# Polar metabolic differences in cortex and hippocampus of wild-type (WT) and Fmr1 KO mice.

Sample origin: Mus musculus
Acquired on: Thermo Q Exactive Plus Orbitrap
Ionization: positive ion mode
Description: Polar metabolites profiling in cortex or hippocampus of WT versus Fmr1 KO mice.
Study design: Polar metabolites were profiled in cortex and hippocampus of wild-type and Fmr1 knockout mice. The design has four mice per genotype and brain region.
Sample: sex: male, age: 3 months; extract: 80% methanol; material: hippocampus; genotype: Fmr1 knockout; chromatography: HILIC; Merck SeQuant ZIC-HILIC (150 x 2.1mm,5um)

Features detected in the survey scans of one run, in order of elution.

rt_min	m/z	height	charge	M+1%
2.76	223.108	4.5e4	-	-
2.76	136.087	4.4e4	-	-
2.79	130.086	3.0e5	-	-
2.79	340.393	1.1e5	-	-
2.79	112.112	9.9e4	-	-
2.79	299.100	9.3e4	-	-
2.79	233.149	6.6e4	-	-
2.79	302.196	5.1e4	-	-
2.81	131.118	1.0e5	-	-
2.81	148.097	7.9e4	-	-
2.81	102.055	4.8e4	-	-
2.84	200.143	1.4e5	-	-
2.84	117.102	1.1e5	-	-
2.84	89.071	1.1e5	-	-
2.84	237.196	8.8e4	-	-
2.84	312.362	7.5e4	-	-
2.84	116.053	6.3e4	-	-
2.84	166.097	4.2e4	-	-
2.86	198.055	5.8e4	-	-
2.86	344.181	3.9e4	-	-
2.88	123.045	5.6e5	-	-
2.88	290.074	1.6e5	-	-
2.88	423.130	1.1e5	-	-
2.88	178.035	9.0e4	-	-
2.88	180.138	8.7e4	-	-
2.88	106.029	6.5e4	-	-
2.88	225.196	5.7e4	-	-
2.91	444.404	2.2e5	-	-
2.91	218.211	6.7e4	-	-
2.93	286.237	8.2e4	-	-
2.96	131.064	2.4e5	-	-
2.96	143.118	1.5e5	-	-
2.96	213.138	8.6e4	-	-
2.98	114.128	6.2e5	-	-
2.98	103.956	3.6e5	-	-
2.98	115.087	2.9e5	-	-
2.98	79.022	2.7e5	-	-
2.98	200.184	2.6e5	-	-
2.98	105.045	2.5e5	-	-
2.98	73.077	1.7e5	-	-
2.98	70.066	1.7e5	-	-
2.98	198.128	1.4e5	-	-
2.98	99.092	1.4e5	-	-
2.98	156.042	1.4e5	-	-
2.98	182.190	1.3e5	-	-
2.98	116.107	1.1e5	-	-
2.98	149.074	8.1e4	-	-
2.98	202.123	7.4e4	-	-
2.98	99.056	6.1e4	-	-
3.00	78.034	3.1e5	-	-
3.00	79.042	2.9e5	-	-
3.00	278.038	2.3e5	-	-
3.00	271.143	1.3e5	-	-
3.00	164.082	1.3e5	-	-
3.03	277.199	8.1e4	-	-
3.05	136.039	3.9e5	-	-
3.05	202.180	2.7e5	-	-
3.08	220.064	6.6e4	-	-
3.10	115.070	1.1e5	-	-
3.12	123.070	5.9e5	-	-
3.12	124.061	5.3e5	-	-
3.12	167.093	2.1e5	-	-
3.15	110.072	1.5e5	-	-
3.15	81.070	5.2e4	-	-
3.17	92.037	4.9e5	-	-
3.17	170.092	4.9e5	-	-
3.17	192.138	1.4e5	-	-
3.17	148.097	1.3e5	-	-
3.20	144.065	3.2e5	-	-
3.20	89.079	1.8e5	-	-
3.20	188.092	1.1e5	-	-
3.20	324.217	6.4e4	-	-
3.20	116.062	5.6e4	-	-
3.20	176.093	5.5e4	-	-
3.20	233.059	4.8e4	-	-
3.22	224.914	2.8e5	-	-
3.22	226.912	2.1e5	-	-
3.22	172.097	1.5e5	-	-
3.22	120.066	1.3e5	-	-
3.22	735.571	9.3e4	-	-
3.22	112.076	7.5e4	-	-
3.22	174.112	4.7e4	-	-
3.22	148.133	3.7e4	-	-
3.24	172.112	4.0e5	-	-
3.24	131.064	2.4e5	-	-
3.24	115.087	1.7e5	-	-
3.24	133.076	1.6e5	-	-
3.24	123.041	1.5e5	-	-
3.24	125.071	1.5e5	-	-
3.24	129.048	1.4e5	-	-
3.24	193.108	9.2e4	-	-
3.24	209.107	7.4e4	-	-
3.24	176.128	5.6e4	-	-
3.27	86.060	5.6e5	-	-
3.27	530.529	5.5e5	-	-
3.27	205.064	2.6e5	-	-
3.27	161.092	2.2e5	-	-
3.27	264.268	2.0e5	-	-
3.27	234.133	1.6e5	-	-
3.27	140.126	7.1e4	-	-
